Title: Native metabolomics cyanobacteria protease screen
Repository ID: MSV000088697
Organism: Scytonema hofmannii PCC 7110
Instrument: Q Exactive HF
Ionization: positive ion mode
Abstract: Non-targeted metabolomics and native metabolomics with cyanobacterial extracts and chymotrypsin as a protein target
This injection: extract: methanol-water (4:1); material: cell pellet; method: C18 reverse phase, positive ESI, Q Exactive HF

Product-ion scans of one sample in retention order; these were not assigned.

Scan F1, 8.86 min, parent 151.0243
# m/z	Relative intensity
67.0552	22
81.0705	33
105.0705	38
109.0653	24
109.1009	29
123.0804	28
128.0189	21
151.0239	100

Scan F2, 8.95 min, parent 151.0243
# m/z	Relative intensity
69.9484	21
73.0476	28
79.9630	23
95.0494	33
95.0856	63
109.0646	58
109.1016	43
123.0809	31
151.0242	100

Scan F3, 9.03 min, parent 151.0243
# m/z	Relative intensity
81.0702	37
95.0859	36
109.0654	26
109.1022	34
113.9663	26
128.0190	34
151.0245	100

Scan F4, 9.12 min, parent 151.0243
# m/z	Relative intensity
81.0705	51
95.0857	36
100.0248	29
109.0658	31
123.0806	48
126.8714	25
128.0197	36
133.1025	29
151.0249	100

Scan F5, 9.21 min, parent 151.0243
# m/z	Relative intensity
56.0764	20
60.9824	16
67.0550	24
81.0704	33
85.0749	17
95.0499	18
95.0860	28
105.0699	18
106.8925	18
107.0857	20
109.0654	34
128.0201	24
151.0245	100

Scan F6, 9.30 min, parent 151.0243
# m/z	Relative intensity
95.0858	71
105.0703	30
107.0862	26
109.0652	64
109.1019	39
128.0197	42
151.0248	100

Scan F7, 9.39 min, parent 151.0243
# m/z	Relative intensity
67.0548	33
75.0269	22
81.0704	38
95.0861	38
107.0861	25
109.0651	45
109.1014	47
123.0805	25
128.0193	38
151.0244	100

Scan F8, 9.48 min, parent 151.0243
# m/z	Relative intensity
66.9514	39
81.0703	59
93.0540	35
95.0858	56
100.0251	44
104.9105	33
105.0699	41
109.0649	68
109.1010	55
128.0192	68
146.0294	35
151.0242	100

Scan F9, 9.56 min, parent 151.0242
# m/z	Relative intensity
67.0550	45
75.0265	26
89.8909	36
95.0860	38
109.0652	31
109.1016	41
123.0806	47
128.0191	48
146.0293	32
151.0243	100

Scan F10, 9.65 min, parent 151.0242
# m/z	Relative intensity
53.0462	29
58.9677	25
81.0705	53
95.0860	68
107.0859	29
109.0650	67
128.0192	46
145.9247	35
151.0244	100

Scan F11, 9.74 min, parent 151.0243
# m/z	Relative intensity
67.0546	41
81.0705	43
95.0862	55
109.1017	43
117.8710	37
123.1176	36
128.0194	59
151.0245	100

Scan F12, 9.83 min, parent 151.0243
# m/z	Relative intensity
56.9208	25
62.9623	24
81.0704	57
95.0857	49
100.0248	34
105.0696	31
109.0650	49
109.1012	31
128.0192	54
151.0244	100

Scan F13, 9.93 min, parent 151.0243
# m/z	Relative intensity
81.0704	33
91.0579	28
93.0550	24
95.0496	25
95.0859	45
100.0253	30
107.0860	29
109.0651	57
123.0815	35
128.0196	40
151.0245	100

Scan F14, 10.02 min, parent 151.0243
# m/z	Relative intensity
62.0817	29
67.0548	40
81.0705	53
86.9938	29
93.0703	37
95.0858	54
109.0653	40
123.0804	33
151.0243	100

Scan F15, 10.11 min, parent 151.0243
# m/z	Relative intensity
67.0554	29
81.0703	55
90.0135	28
95.0857	69
109.0654	35
118.0347	36
128.0198	36
151.0246	100

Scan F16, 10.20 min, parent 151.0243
# m/z	Relative intensity
81.0706	40
95.0854	40
109.0650	39
128.0195	39
151.0245	100

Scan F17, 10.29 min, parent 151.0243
# m/z	Relative intensity
72.0817	20
81.0703	37
90.1114	21
93.0702	27
95.0858	33
105.0704	37
109.1018	23
128.0194	31
151.0237	100

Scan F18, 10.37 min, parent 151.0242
# m/z	Relative intensity
66.0393	29
69.9234	28
95.0859	47
123.0810	45
128.0192	58
151.0240	100

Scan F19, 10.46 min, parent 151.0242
# m/z	Relative intensity
76.9932	22
81.0703	28
95.0859	35
100.0246	34
105.0698	26
109.0649	40
109.1016	32
128.0190	34
143.0540	25
148.8877	24
151.0240	100

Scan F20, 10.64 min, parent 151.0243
# m/z	Relative intensity
67.0547	24
81.0705	24
95.0858	43
105.0704	24
109.0646	38
109.1016	29
128.0193	49
151.0241	100

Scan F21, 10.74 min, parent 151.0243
# m/z	Relative intensity
59.0802	23
76.9489	26
78.0127	26
81.0705	40
93.0708	39
95.0859	73
109.0656	51
109.1015	47
114.8389	28
123.0806	52
128.0198	59
151.0246	100

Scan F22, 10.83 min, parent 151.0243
# m/z	Relative intensity
70.0045	29
74.0749	28
79.9674	31
81.0700	42
95.0859	64
98.0973	34
100.0249	31
105.0701	39
109.0649	38
109.1019	33
128.0193	47
151.0245	100

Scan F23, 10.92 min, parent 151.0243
# m/z	Relative intensity
68.9213	28
81.0703	37
89.9015	37
95.0859	68
100.0246	38
107.0862	29
109.0653	43
125.8521	24
128.0192	70
136.0027	30
151.0242	100

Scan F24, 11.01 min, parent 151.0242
# m/z	Relative intensity
50.0602	22
78.0201	29
81.0704	40
84.9854	26
95.0858	71
109.0651	40
109.1008	38
123.0802	40
128.0194	41
151.0243	100

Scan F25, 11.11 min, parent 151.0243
# m/z	Relative intensity
57.9537	30
81.0703	61
95.0858	79
100.0248	44
109.0647	45
109.1016	35
123.0802	56
128.0193	69
151.0244	100

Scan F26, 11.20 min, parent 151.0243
# m/z	Relative intensity
51.8940	31
81.0707	69
109.0652	59
123.0807	56
128.0195	41
151.0247	100

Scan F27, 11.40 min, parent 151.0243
# m/z	Relative intensity
55.0187	31
67.0551	39
81.0705	49
91.0573	24
93.0702	34
95.0859	84
105.0703	39
109.0648	66
109.1013	41
123.0802	34
123.1175	36
128.0199	62
151.0244	100

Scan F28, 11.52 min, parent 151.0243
# m/z	Relative intensity
60.0235	26
73.0962	31
81.0703	45
95.0861	76
109.0649	53
109.1019	55
123.0809	42
128.0192	59
151.0245	100

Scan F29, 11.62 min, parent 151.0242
# m/z	Relative intensity
81.0704	49
89.0604	30
93.0376	29
95.0859	86
100.0244	35
105.0703	43
107.0859	27
109.1015	38
128.0192	74
151.0237	100

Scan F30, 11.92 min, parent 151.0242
# m/z	Relative intensity
67.0546	13
76.9627	13
81.0702	24
95.0859	46
109.1014	24
123.0326	14
123.0806	16
128.0195	24
151.0268	100

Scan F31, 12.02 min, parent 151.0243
# m/z	Relative intensity
67.0548	67
81.0701	87
93.0701	34
95.0859	100
105.0702	35
109.0653	41
109.1015	51
123.1183	28
128.0194	76
133.1020	36
151.0247	92

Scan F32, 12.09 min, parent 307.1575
# m/z	Relative intensity
197.0114	31
198.9901	20
210.9920	9
213.0064	38
214.9857	47
225.0430	18
229.0014	100
232.9967	20
239.0578	13
241.0379	12
247.0128	30
255.0533	17
257.0330	21
307.1563	9

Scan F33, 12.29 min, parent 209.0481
# m/z	Relative intensity
81.0706	45
95.0860	50
209.0489	100

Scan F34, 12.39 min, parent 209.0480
# m/z	Relative intensity
67.0544	31
209.0472	100

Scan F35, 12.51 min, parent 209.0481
# m/z	Relative intensity
142.1604	40
185.9264	45
209.0475	100

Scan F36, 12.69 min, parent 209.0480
# m/z	Relative intensity
54.0024	26
55.0549	54
69.0705	59
73.0446	30
83.0501	34
83.0858	76
95.0857	44
97.0646	50
97.1012	44
113.9115	31
126.0998	28
209.0479	100

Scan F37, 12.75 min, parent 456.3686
# m/z	Relative intensity
75.9544	5
104.0426	5
136.8427	5
137.0088	7
153.0028	11
155.0194	19
171.0141	100
179.0558	7
197.0665	33
217.9323	22
303.3428	8
431.1429	6

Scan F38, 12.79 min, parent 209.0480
# m/z	Relative intensity
67.0546	23
69.0699	29
81.0702	37
95.0862	45
128.9335	30
136.1458	26
209.0484	100

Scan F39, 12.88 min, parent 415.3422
# m/z	Relative intensity
81.0709	2
123.0246	2
137.0087	5
153.0034	18
155.0188	28
171.0140	100
197.0661	24
216.9704	15
303.3336	4

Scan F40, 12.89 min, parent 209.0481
# m/z	Relative intensity
193.0161	42
203.9389	50
207.0328	56
209.0470	100

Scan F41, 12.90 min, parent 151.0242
# m/z	Relative intensity
71.1052	27
81.0703	73
95.0858	64
100.0243	32
109.0650	52
109.1013	34
128.0196	47
151.0249	100

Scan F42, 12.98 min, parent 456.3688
# m/z	Relative intensity
73.8979	5
78.1045	6
153.0032	19
155.0191	17
155.1984	6
171.0139	100
197.0663	37
224.2808	9

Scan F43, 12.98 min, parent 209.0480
# m/z	Relative intensity
50.9343	34
64.0014	34
67.0549	48
67.9728	33
71.0633	40
81.0704	100
85.9509	34
93.0703	67
95.0862	66
109.1020	35
135.1170	53
209.0484	77

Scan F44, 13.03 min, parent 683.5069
# m/z	Relative intensity
75.9429	5
95.8726	4
100.0821	4
303.3324	11
464.5381	4
639.4814	32
683.5067	100

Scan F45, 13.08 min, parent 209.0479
# m/z	Relative intensity
57.0705	59
69.0705	100
81.0704	51
94.8709	47
95.0862	43
116.0971	44
121.1020	45
135.1176	53
171.9695	49
209.0488	89

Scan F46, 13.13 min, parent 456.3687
# m/z	Relative intensity
153.0036	16
155.0193	23
171.0137	100
197.0658	38
216.8645	45
303.3259	14
315.7104	8
323.6805	8

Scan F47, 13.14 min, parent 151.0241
# m/z	Relative intensity
57.0550	32
67.0550	52
81.0702	69
95.0496	44
95.0858	100
100.0246	52
105.0698	30
109.0649	81
123.0803	40
127.9646	28
128.0194	49
151.0243	93

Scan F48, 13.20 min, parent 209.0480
# m/z	Relative intensity
55.0549	44
57.0704	42
133.9285	36
195.1592	57
209.0479	100

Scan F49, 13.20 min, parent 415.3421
# m/z	Relative intensity
123.0235	2
137.0084	5
153.0038	13
155.0190	22
171.0139	100
197.0664	21
219.0595	5
219.0837	3

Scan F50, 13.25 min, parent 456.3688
# m/z	Relative intensity
153.0041	13
155.0191	16
171.0142	100
197.0654	27
198.8867	5
303.3343	21
376.6852	5
377.7532	6

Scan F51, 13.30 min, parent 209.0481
# m/z	Relative intensity
176.9527	32
203.9372	27
209.0486	100

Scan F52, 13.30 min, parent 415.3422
# m/z	Relative intensity
137.0087	5
153.0035	15
153.9006	2
155.0190	24
171.0139	100
179.0557	2
197.0662	21

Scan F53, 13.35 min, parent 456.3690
# m/z	Relative intensity
134.9683	6
153.0031	22
155.0187	23
171.0138	100
197.0663	40
219.0165	21
224.2121	6
246.8772	6
303.3268	8

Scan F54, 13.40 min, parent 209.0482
# m/z	Relative intensity
133.1201	38
209.0477	100

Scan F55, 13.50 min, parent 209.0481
# m/z	Relative intensity
71.9394	41
209.0479	100

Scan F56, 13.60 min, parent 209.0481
# m/z	Relative intensity
149.0456	56
173.9931	58
209.0467	100

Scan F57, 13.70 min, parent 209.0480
# m/z	Relative intensity
52.1814	23
56.2591	27
80.7104	23
81.1772	23
101.7335	29
124.6125	25
164.3722	27
209.0478	100

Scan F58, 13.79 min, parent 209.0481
# m/z	Relative intensity
196.0249	83
203.9378	80
209.0477	100

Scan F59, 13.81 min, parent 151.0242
# m/z	Relative intensity
67.0549	90
81.0705	92
95.0860	76
105.0701	53
109.0650	71
128.0192	81
147.0790	59
151.0244	100

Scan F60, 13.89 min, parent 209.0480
# m/z	Relative intensity
95.0849	48
209.0480	100

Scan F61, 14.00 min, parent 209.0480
# m/z	Relative intensity
59.9836	45
72.0655	41
130.1119	46
156.1008	42
209.0470	100

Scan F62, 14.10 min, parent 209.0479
# m/z	Relative intensity
52.8712	28
54.7398	26
68.6908	27
163.7665	29
192.9598	32
209.0481	100

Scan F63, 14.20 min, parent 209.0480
# m/z	Relative intensity
54.2908	42
88.4437	48
112.3131	40
144.5031	45
197.5042	48
206.6561	44
209.0477	100

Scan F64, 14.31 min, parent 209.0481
# m/z	Relative intensity
55.7460	28
186.4439	30
203.9376	47
209.0476	100

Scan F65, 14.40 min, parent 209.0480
# m/z	Relative intensity
69.0704	38
118.9069	38
209.0476	100

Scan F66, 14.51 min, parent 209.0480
# m/z	Relative intensity
135.1161	33
209.0477	100

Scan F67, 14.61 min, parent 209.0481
# m/z	Relative intensity
78.8793	36
209.0472	100

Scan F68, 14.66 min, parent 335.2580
# m/z	Relative intensity
57.0342	26
67.0549	74
69.0703	20
79.0548	30
81.0705	100
93.0705	38
95.0861	100
107.0861	32
109.1014	48
121.1016	33
123.1167	25
135.1171	30
149.1317	17
335.2569	70

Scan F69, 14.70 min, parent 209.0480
# m/z	Relative intensity
162.8709	37
209.0483	100

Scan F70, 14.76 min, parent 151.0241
# m/z	Relative intensity
67.0545	46
81.0708	49
95.0862	44
105.0034	48
105.0703	43
109.0653	89
128.0194	68
146.9665	39
151.0251	100

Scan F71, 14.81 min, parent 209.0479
# m/z	Relative intensity
107.0860	22
207.0336	31
209.0479	100

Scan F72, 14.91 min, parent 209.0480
# m/z	Relative intensity
73.0477	34
209.0478	100

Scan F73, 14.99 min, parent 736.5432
# m/z	Relative intensity
57.0706	13
74.0970	100
383.1381	3
439.2047	6
495.2658	11
551.3309	6
607.3881	3

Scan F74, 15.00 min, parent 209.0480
# m/z	Relative intensity
161.9830	39
181.1895	27
203.9388	35
209.0484	100

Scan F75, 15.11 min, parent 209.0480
# m/z	Relative intensity
72.9744	29
118.9199	32
209.0472	100

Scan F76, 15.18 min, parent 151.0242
# m/z	Relative intensity
68.9828	40
81.0703	56
82.9723	36
95.0860	63
108.8723	41
109.0647	68
116.9999	38
128.0197	100
151.0243	98

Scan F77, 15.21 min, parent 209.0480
# m/z	Relative intensity
207.0329	22
209.0480	100

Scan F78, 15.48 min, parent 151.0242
# m/z	Relative intensity
100.0247	51
118.0357	37
123.0805	35
128.0190	100
148.8408	30
151.0244	88

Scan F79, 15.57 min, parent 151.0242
# m/z	Relative intensity
81.0706	39
86.9933	49
95.0857	54
100.0247	69
109.0649	46
118.0353	43
128.0194	100
146.0300	49
151.0242	94

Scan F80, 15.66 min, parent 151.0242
# m/z	Relative intensity
86.9934	45
95.0858	32
100.0245	45
105.0035	43
109.0647	39
109.9036	44
128.0194	83
128.9836	27
146.0298	37
151.0240	100

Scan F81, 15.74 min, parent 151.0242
# m/z	Relative intensity
50.8998	20
53.0712	21
81.0704	24
95.0860	29
105.0040	28
109.0650	22
109.1015	26
117.9666	22
128.0192	43
131.1399	22
136.1768	20
151.0235	100

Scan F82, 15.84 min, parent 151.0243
# m/z	Relative intensity
54.9100	25
75.0261	30
93.0543	27
105.0701	43
109.0649	31
116.9668	36
117.9662	56
128.0192	50
148.9771	27
151.0241	100

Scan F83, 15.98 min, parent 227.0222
# m/z	Relative intensity
69.0705	100
75.9721	46
85.8755	52
86.0971	58
210.9904	54

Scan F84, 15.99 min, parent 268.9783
# m/z	Relative intensity
73.0470	2
94.8729	2
224.2607	3
242.2195	2
268.9775	100

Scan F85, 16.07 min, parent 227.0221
# m/z	Relative intensity
65.7627	18
69.0703	21
69.5784	14
86.2381	14
130.4198	14
220.5365	17
223.5355	20
227.0209	100

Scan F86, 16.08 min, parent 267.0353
# m/z	Relative intensity
61.0110	3
73.0474	99
91.0578	100
211.0271	8
225.0425	6
227.0237	10
229.0013	38
240.9475	9
247.0120	8
250.9706	3
251.0035	7
252.9834	27
265.0191	22
267.0354	21

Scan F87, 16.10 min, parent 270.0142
# m/z	Relative intensity
51.3668	54
51.3991	49
65.5111	67
77.9584	68
90.5329	58
91.0578	100
99.4346	60
169.5163	62

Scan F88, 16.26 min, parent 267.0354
# m/z	Relative intensity
73.0474	100
75.0272	3
91.0578	100
211.0279	6
225.0435	7
227.0228	13
229.0016	41
240.9469	4
247.0125	5
248.9908	6
251.0049	7
252.9836	27
265.0189	21
267.0354	22

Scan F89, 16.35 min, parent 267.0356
# m/z	Relative intensity
73.0474	100
91.0579	99
211.0275	6
227.0224	13
229.0011	37
240.9471	7
247.0129	6
248.9902	6
250.9685	6
251.0041	6
252.9833	30
254.9640	5
265.0193	24
267.0353	23

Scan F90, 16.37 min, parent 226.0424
# m/z	Relative intensity
224.2568	10
226.0430	100

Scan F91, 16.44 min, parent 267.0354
# m/z	Relative intensity
58.0465	4
73.0474	88
75.0266	4
91.0579	100
192.9814	6
225.0428	5
227.0220	12
229.0013	35
247.0111	6
251.0042	10
252.9566	5
252.9835	31
265.0200	21
267.0352	25
